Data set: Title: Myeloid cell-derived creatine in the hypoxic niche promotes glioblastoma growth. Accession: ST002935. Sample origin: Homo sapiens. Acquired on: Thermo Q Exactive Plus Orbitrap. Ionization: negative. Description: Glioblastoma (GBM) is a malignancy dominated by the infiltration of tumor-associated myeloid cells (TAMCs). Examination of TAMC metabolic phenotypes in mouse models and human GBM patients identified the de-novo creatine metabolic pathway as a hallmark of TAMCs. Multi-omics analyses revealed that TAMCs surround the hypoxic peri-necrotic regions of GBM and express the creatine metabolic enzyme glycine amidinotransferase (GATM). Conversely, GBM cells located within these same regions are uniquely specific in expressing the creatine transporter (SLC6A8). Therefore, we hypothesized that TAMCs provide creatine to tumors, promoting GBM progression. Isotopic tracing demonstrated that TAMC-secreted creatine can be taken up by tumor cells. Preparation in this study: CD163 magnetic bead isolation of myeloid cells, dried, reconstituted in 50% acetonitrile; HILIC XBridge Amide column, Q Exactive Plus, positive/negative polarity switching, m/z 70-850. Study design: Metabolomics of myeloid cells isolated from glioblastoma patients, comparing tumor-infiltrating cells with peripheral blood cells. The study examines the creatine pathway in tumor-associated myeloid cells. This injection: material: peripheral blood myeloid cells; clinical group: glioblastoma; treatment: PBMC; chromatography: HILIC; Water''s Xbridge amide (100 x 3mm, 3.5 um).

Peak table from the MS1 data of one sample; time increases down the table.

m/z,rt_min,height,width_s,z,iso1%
119.021,6.59,2.7e4,24,-,-
114.030,6.59,2.7e4,43,-,-
145.087,6.59,2.2e4,28,-,-
121.031,6.63,1.5e5,92,-,-
194.906,6.63,1.2e5,8,-,-
60.018,6.63,1.2e5,35,-,-
155.911,6.63,1.2e5,6,-,-
128.999,6.63,8.6e4,8,-,-
166.861,6.63,7.7e4,10,-,-
61.020,6.63,6.5e4,12,-,-
137.892,6.63,6.3e4,14,-,-
240.793,6.63,5.0e4,10,-,-
162.843,6.63,4.8e4,6,-,-
152.884,6.63,4.4e4,16,-,-
288.909,6.63,3.1e4,10,-,-
87.045,6.63,1.6e4,12,-,-
128.892,6.66,2.6e5,18,1,12
134.943,6.66,2.0e5,16,-,-
192.959,6.66,1.7e5,23,-,-
182.835,6.66,1.4e5,10,-,-
184.832,6.66,1.2e5,8,-,-
209.934,6.66,1.1e5,10,-,-
220.971,6.66,9.9e4,14,-,-
174.964,6.66,9.5e4,22,-,-
168.858,6.66,7.5e4,12,-,-
156.043,6.66,6.3e4,10,-,-
194.956,6.66,6.3e4,19,-,-
130.996,6.66,5.0e4,8,-,-
150.887,6.66,4.5e4,16,-,-
276.978,6.66,4.4e4,10,-,-
186.829,6.66,3.5e4,10,-,-
222.968,6.66,3.5e4,8,-,-
170.855,6.66,2.5e4,8,-,-
112.896,6.69,2.5e5,39,-,-
330.919,6.69,1.5e5,14,1,29
146.876,6.69,5.3e4,37,-,-
176.981,6.69,2.6e4,16,-,-
148.864,6.72,1.1e5,22,-,-
144.879,6.72,4.0e4,40,-,-
329.923,6.72,3.6e4,14,-,-
114.894,6.72,2.9e4,14,-,-
258.921,6.76,2.0e4,16,-,-
148.044,6.79,3.0e4,20,-,-
148.873,6.79,1.9e4,16,-,-
125.001,6.82,2.1e5,8,-,-
254.939,6.82,3.8e4,22,-,-
154.999,6.82,2.3e4,10,-,-
198.954,6.85,6.4e4,37,-,-
197.958,6.85,2.6e4,14,-,-
474.453,6.85,2.4e4,12,-,-
483.320,6.89,4.6e4,20,-,-
91.967,6.92,1.1e5,26,-,-
275.481,6.92,9.4e4,16,-,-
94.994,6.92,5.4e4,12,-,-
838.513,6.92,4.8e4,18,-,-
365.451,6.92,3.2e4,10,-,-
641.001,6.95,8.4e4,12,-,-
131.045,6.95,8.4e4,12,-,-
391.978,6.95,7.7e4,24,-,-
697.335,6.95,7.4e4,16,-,-
732.004,6.95,6.7e4,10,-,-
518.989,6.95,6.3e4,14,-,-
459.995,6.95,4.8e4,16,-,-
642.999,6.95,4.1e4,16,-,-
95.088,6.95,3.6e4,20,-,-
473.454,6.95,3.3e4,12,-,-
358.980,6.99,1.6e5,18,-,-
839.346,6.99,8.7e4,12,-,-
487.494,6.99,8.2e4,12,-,-
606.328,6.99,6.2e4,10,-,-
274.483,6.99,5.8e4,18,-,-
658.003,6.99,5.6e4,14,-,-
519.987,6.99,5.6e4,14,-,-
765.345,6.99,5.3e4,14,-,-
550.661,6.99,4.7e4,18,-,-
533.661,6.99,4.3e4,14,-,-
597.495,6.99,4.2e4,20,-,-
430.318,6.99,4.1e4,20,-,-
425.657,6.99,3.6e4,24,-,-
94.892,6.99,2.7e4,16,-,-
498.990,7.02,2.5e5,10,-,-
464.987,7.02,2.4e5,18,1,49
250.976,7.02,2.3e5,16,-,-
383.485,7.02,2.2e5,16,-,-
461.991,7.02,2.1e5,16,-,-
410.985,7.02,2.0e5,16,-,-
411.984,7.02,1.9e5,24,-,-
106.923,7.02,1.8e5,22,-,-
500.322,7.02,1.5e5,14,-,-
497.659,7.02,1.5e5,14,1,28
353.988,7.02,1.4e5,16,-,-
445.988,7.02,1.4e5,10,-,-
89.023,7.02,1.3e5,24,-,-
443.991,7.02,9.9e4,10,-,-
428.986,7.02,9.1e4,12,-,-
385.482,7.02,8.7e4,16,-,-
300.984,7.02,8.7e4,14,-,-
447.319,7.02,8.4e4,10,-,-
406.991,7.02,8.0e4,18,-,-
766.676,7.02,7.9e4,18,-,-
660.000,7.02,7.9e4,10,-,-
783.677,7.02,7.7e4,14,-,-
410.653,7.02,7.3e4,12,-,-
784.343,7.02,7.0e4,14,-,-
544.491,7.02,6.9e4,12,-,-
677.670,7.02,6.7e4,12,-,-
408.656,7.02,6.7e4,14,-,-
553.325,7.02,6.4e4,18,-,-
194.059,7.02,6.3e4,18,-,-
433.493,7.02,6.2e4,20,-,-
252.974,7.02,5.8e4,20,-,-
413.981,7.02,5.6e4,18,-,-
147.030,7.02,5.5e4,50,-,-
588.662,7.02,5.1e4,18,-,-
390.988,7.02,5.0e4,20,-,-
443.326,7.02,5.0e4,12,-,-
405.993,7.02,4.7e4,12,-,-
146.967,7.02,4.7e4,20,-,-
640.336,7.02,4.4e4,16,-,-
302.066,7.02,4.1e4,22,-,-
801.345,7.02,4.0e4,12,-,-
549.997,7.02,2.8e4,18,-,-
407.989,7.05,2.7e5,14,-,-
436.488,7.05,2.6e5,18,-,-
331.480,7.05,2.5e5,16,-,-
408.988,7.05,2.5e5,16,3,43
357.982,7.05,2.4e5,16,-,-
463.988,7.05,2.4e5,18,-,-
498.325,7.05,2.3e5,12,-,-
460.993,7.05,2.3e5,16,-,-
437.487,7.05,2.0e5,14,-,-
246.982,7.05,1.9e5,18,-,-
327.486,7.05,1.9e5,18,-,-
381.488,7.05,1.9e5,16,-,-
490.490,7.05,1.8e5,16,-,-
694.671,7.05,1.8e5,16,-,-
384.483,7.05,1.8e5,14,-,-
108.920,7.05,1.8e5,24,-,-
694.006,7.05,1.7e5,10,-,-
426.989,7.05,1.6e5,10,-,-
488.492,7.05,1.6e5,14,-,-
299.986,7.05,1.6e5,16,-,-
481.323,7.05,1.6e5,10,-,-
491.488,7.05,1.5e5,18,-,-
127.943,7.05,1.4e5,22,-,-
695.336,7.05,1.3e5,14,-,-
426.323,7.05,1.3e5,16,-,-
302.982,7.05,1.3e5,18,-,-
427.654,7.05,1.3e5,18,-,-
696.003,7.05,1.3e5,16,-,-
496.993,7.05,1.3e5,8,-,-
696.668,7.05,1.2e5,10,-,-
438.485,7.05,1.2e5,18,-,-
836.016,7.05,1.2e5,12,-,-
551.993,7.05,1.1e5,12,-,-
305.977,7.05,1.1e5,20,-,-
692.674,7.05,1.1e5,8,-,-
480.657,7.05,1.1e5,14,-,-
516.659,7.05,1.0e5,18,3,127
479.326,7.05,9.8e4,10,-,-
444.657,7.05,9.4e4,18,-,-
515.327,7.05,9.4e4,10,-,-
445.322,7.05,9.2e4,18,-,-
481.989,7.05,9.1e4,10,-,-
730.007,7.05,9.0e4,14,-,-
838.678,7.05,8.9e4,10,3,81
492.486,7.05,8.9e4,14,-,-
332.479,7.05,8.9e4,20,-,-
391.653,7.05,8.5e4,14,-,-
464.321,7.05,8.5e4,12,-,-
199.970,7.05,8.3e4,20,-,-
462.324,7.05,8.2e4,10,-,-
493.486,7.05,8.1e4,10,1,47
412.982,7.05,8.0e4,14,-,-
728.676,7.05,7.9e4,14,-,-
429.652,7.05,7.9e4,14,-,-
518.656,7.05,7.5e4,12,-,-
552.659,7.05,7.2e4,18,-,-
641.668,7.05,7.1e4,18,-,-
501.654,7.05,6.8e4,14,-,-
496.329,7.05,6.5e4,10,-,-
568.997,7.05,6.4e4,12,-,-
392.319,7.05,6.4e4,14,-,-
554.658,7.05,6.2e4,10,-,-
840.012,7.05,5.7e4,14,-,-
625.997,7.05,5.5e4,12,-,-
386.480,7.05,5.5e4,18,-,-
543.493,7.05,5.4e4,16,-,-
785.009,7.05,5.4e4,18,-,-
783.013,7.05,4.7e4,16,-,-
587.331,7.05,4.5e4,14,-,-
768.007,7.05,4.1e4,18,-,-
534.992,7.05,3.8e4,16,-,-
170.024,7.05,2.9e4,12,-,-
303.980,7.08,2.7e5,22,-,-
515.992,7.08,2.7e5,14,1,48
568.774,7.08,2.2e5,8,-,-
499.656,7.08,1.7e5,14,-,-
434.491,7.08,1.4e5,16,-,-
128.030,7.08,1.4e5,10,-,-
428.320,7.08,1.3e5,12,-,-
693.340,7.08,1.2e5,14,-,-
500.987,7.08,1.2e5,6,-,-
380.489,7.08,9.9e4,14,-,-
463.655,7.08,9.3e4,16,-,-
836.683,7.08,9.0e4,12,3,140
479.992,7.08,8.3e4,8,-,-
392.985,7.08,7.8e4,16,-,-
143.035,7.08,7.4e4,18,-,-
127.996,7.08,7.4e4,26,-,-
514.662,7.08,7.2e4,10,-,-
352.990,7.08,7.1e4,18,-,-
570.995,7.08,6.4e4,14,-,-
461.659,7.08,5.9e4,12,-,-
679.001,7.08,5.8e4,14,-,-
553.993,7.08,5.4e4,14,-,-
110.985,7.08,4.9e4,18,-,-
698.001,7.08,4.4e4,16,-,-
127.882,7.08,4.2e4,20,-,-
802.677,7.08,4.1e4,12,-,-
166.028,7.08,4.1e4,18,-,-
319.241,7.08,2.7e4,18,-,-
254.080,7.08,2.3e4,12,-,-
126.998,7.12,2.6e5,14,-,-
145.051,7.12,2.3e5,18,-,-
82.972,7.12,2.0e5,24,-,-
133.014,7.12,1.9e5,16,-,-
131.045,7.12,1.8e5,14,-,-
115.004,7.12,1.6e5,24,-,-
84.009,7.12,1.4e5,34,-,-
130.008,7.12,1.3e5,18,-,-
145.014,7.12,9.2e4,18,-,-
120.029,7.12,7.6e4,18,-,-
178.028,7.12,7.5e4,10,-,-
112.999,7.12,6.7e4,36,-,-
215.033,7.12,5.5e4,24,-,-
174.041,7.12,5.1e4,16,-,-
187.098,7.15,2.4e5,28,-,-
131.035,7.15,2.2e5,22,-,-
108.029,7.15,1.8e5,22,-,-
91.031,7.15,1.8e5,48,-,-
128.031,7.15,1.8e5,12,-,-
172.098,7.15,1.5e5,34,-,-
252.942,7.15,1.2e5,16,-,-
171.078,7.15,1.1e5,16,-,-
133.052,7.15,1.1e5,18,-,-
173.082,7.15,1.0e5,44,-,-
100.040,7.15,1.0e5,18,-,-
192.067,7.15,9.3e4,18,-,-
128.074,7.15,9.3e4,16,-,-
129.032,7.15,8.7e4,22,-,-
218.103,7.15,8.3e4,22,-,-
159.066,7.15,6.8e4,22,-,-
128.188,7.15,5.8e4,26,-,-
170.046,7.15,5.1e4,30,-,-
157.062,7.15,3.9e4,22,-,-
128.019,7.15,3.8e4,16,-,-
145.062,7.18,2.1e5,26,-,-
156.067,7.18,2.1e5,36,-,-
330.919,7.18,1.8e5,18,-,-
88.004,7.18,1.7e5,22,-,-
168.914,7.18,1.5e5,16,-,-
110.025,7.18,1.3e5,70,-,-
300.040,7.18,9.7e4,16,-,-
170.911,7.18,9.6e4,18,-,-
332.916,7.18,9.1e4,8,-,-
143.054,7.18,9.0e4,26,-,-
137.024,7.18,7.6e4,32,-,-
104.035,7.18,7.6e4,62,-,-
172.062,7.18,5.4e4,32,-,-
312.908,7.18,5.2e4,10,-,-
184.062,7.18,4.2e4,42,-,-
329.923,7.18,3.9e4,16,-,-
158.046,7.18,3.7e4,24,-,-
130.889,7.22,2.6e5,14,-,-
134.943,7.22,2.5e5,22,-,-
96.922,7.22,1.9e5,16,-,-
119.030,7.22,1.4e5,8,-,-
182.835,7.22,1.4e5,18,-,-
132.886,7.22,1.1e5,12,-,-
194.956,7.22,8.2e4,22,-,-
186.829,7.22,7.1e4,10,-,-
186.114,7.22,6.9e4,42,-,-
127.997,7.22,6.8e4,30,-,-
144.013,7.22,6.6e4,18,-,-
157.087,7.22,6.5e4,34,-,-
103.031,7.22,3.2e4,10,-,-
129.893,7.22,3.1e4,10,-,-
218.802,7.22,3.0e4,10,-,-
187.072,7.22,3.0e4,20,-,-
98.025,7.25,1.4e5,123,-,-
166.861,7.25,1.2e5,18,-,-
184.832,7.25,1.2e5,20,-,-
119.071,7.25,7.1e4,12,-,-
194.906,7.25,5.7e4,16,-,-
89.003,7.25,4.4e4,20,-,-
192.959,7.28,2.4e5,36,-,-
121.031,7.28,1.8e5,22,-,-
119.069,7.28,9.5e4,30,-,-
112.023,7.28,7.8e4,94,-,-
147.066,7.28,6.1e4,72,-,-
126.056,7.28,5.8e4,40,-,-
162.843,7.28,5.7e4,10,-,-
157.051,7.28,5.0e4,52,-,-
152.937,7.28,4.5e4,26,-,-
154.934,7.28,4.5e4,16,-,-
170.855,7.28,4.3e4,16,-,-
248.973,7.28,4.1e4,116,-,-
119.020,7.28,3.6e4,14,-,-
332.697,7.28,3.6e4,20,-,-
140.035,7.28,3.5e4,44,-,-
294.732,7.28,3.4e4,16,-,-
149.061,7.28,3.4e4,20,-,-
92.058,7.28,2.5e4,32,-,-
164.072,7.32,2.6e5,32,-,-
143.108,7.32,2.2e5,24,-,-
220.971,7.32,1.5e5,16,-,-
155.911,7.32,1.4e5,10,-,-
276.978,7.32,1.3e5,10,-,-
168.858,7.32,1.3e5,16,-,-
112.040,7.32,1.3e5,80,-,-
157.908,7.32,1.1e5,8,-,-
169.834,7.32,1.0e5,12,-,-
99.009,7.32,9.5e4,18,-,-
241.031,7.32,8.5e4,12,-,-
111.009,7.32,6.8e4,20,-,-
244.787,7.32,6.7e4,18,-,-
156.043,7.32,6.6e4,20,-,-
132.900,7.32,6.3e4,20,-,-
137.892,7.32,6.1e4,20,-,-
238.994,7.32,6.1e4,10,-,-
89.048,7.32,6.0e4,18,-,-
126.031,7.32,5.6e4,70,-,-
72.993,7.32,5.4e4,20,-,-
131.890,7.32,5.3e4,24,-,-
86.025,7.32,4.9e4,24,-,-
203.083,7.32,4.8e4,8,-,-
224.819,7.32,4.7e4,18,-,-
297.244,7.32,4.6e4,58,-,-
256.767,7.32,4.4e4,22,-,-
226.816,7.32,4.1e4,22,-,-
278.758,7.32,4.1e4,14,-,-
119.049,7.32,3.8e4,40,-,-
186.077,7.32,3.5e4,18,-,-
121.944,7.32,3.4e4,72,-,-
132.030,7.32,2.9e4,30,-,-
119.030,7.35,2.0e5,18,-,-
119.038,7.35,1.8e5,20,-,-
201.035,7.35,1.7e5,8,-,-
135.895,7.35,1.6e5,16,-,-
89.028,7.35,1.2e5,12,-,-
82.954,7.35,1.2e5,10,-,-
89.027,7.35,1.1e5,20,-,-
170.833,7.35,1.0e5,12,-,-
119.947,7.35,9.8e4,30,-,-
128.999,7.35,9.6e4,22,-,-
134.865,7.35,9.1e4,38,-,-
156.998,7.35,9.0e4,22,-,-
119.001,7.35,9.0e4,24,-,-
167.837,7.35,8.4e4,14,-,-
316.723,7.35,8.3e4,22,-,-
226.013,7.35,7.0e4,10,-,-
90.019,7.35,6.9e4,88,-,-
131.957,7.35,6.8e4,10,-,-
223.082,7.35,6.6e4,10,-,-
258.764,7.35,6.1e4,18,-,-
222.968,7.35,5.7e4,16,-,-
168.836,7.35,5.2e4,10,-,-
240.793,7.35,5.1e4,24,-,-
160.842,7.35,4.8e4,16,-,-
284.775,7.35,4.3e4,12,-,-
118.988,7.35,4.0e4,56,-,-
195.811,7.35,3.9e4,18,-,-
197.808,7.35,3.9e4,22,-,-
314.726,7.35,3.8e4,16,-,-
169.062,7.35,3.5e4,72,-,-
334.695,7.35,3.3e4,24,-,-
153.869,7.35,3.2e4,10,-,-
181.072,7.35,3.0e4,16,-,-
171.028,7.38,1.4e5,12,-,-
122.025,7.38,8.4e4,34,-,-
300.749,7.38,6.5e4,18,-,-
302.746,7.38,6.2e4,16,-,-
143.021,7.38,5.3e4,14,-,-
99.020,7.38,4.5e4,60,-,-
260.761,7.38,4.2e4,18,-,-
121.041,7.38,3.4e4,72,-,-
112.988,7.38,3.3e4,16,-,-
269.212,7.38,3.1e4,80,-,-
209.934,7.42,1.3e5,20,-,-
71.014,7.42,9.1e4,24,-,-
89.113,7.42,8.8e4,8,-,-
250.982,7.42,8.4e4,18,-,-
142.999,7.42,7.9e4,24,-,-
242.790,7.42,7.8e4,22,-,-
318.721,7.42,6.6e4,18,-,-
143.071,7.42,5.7e4,62,-,-
88.936,7.42,5.5e4,22,-,-
211.931,7.42,5.3e4,20,-,-
298.752,7.42,4.2e4,18,-,-
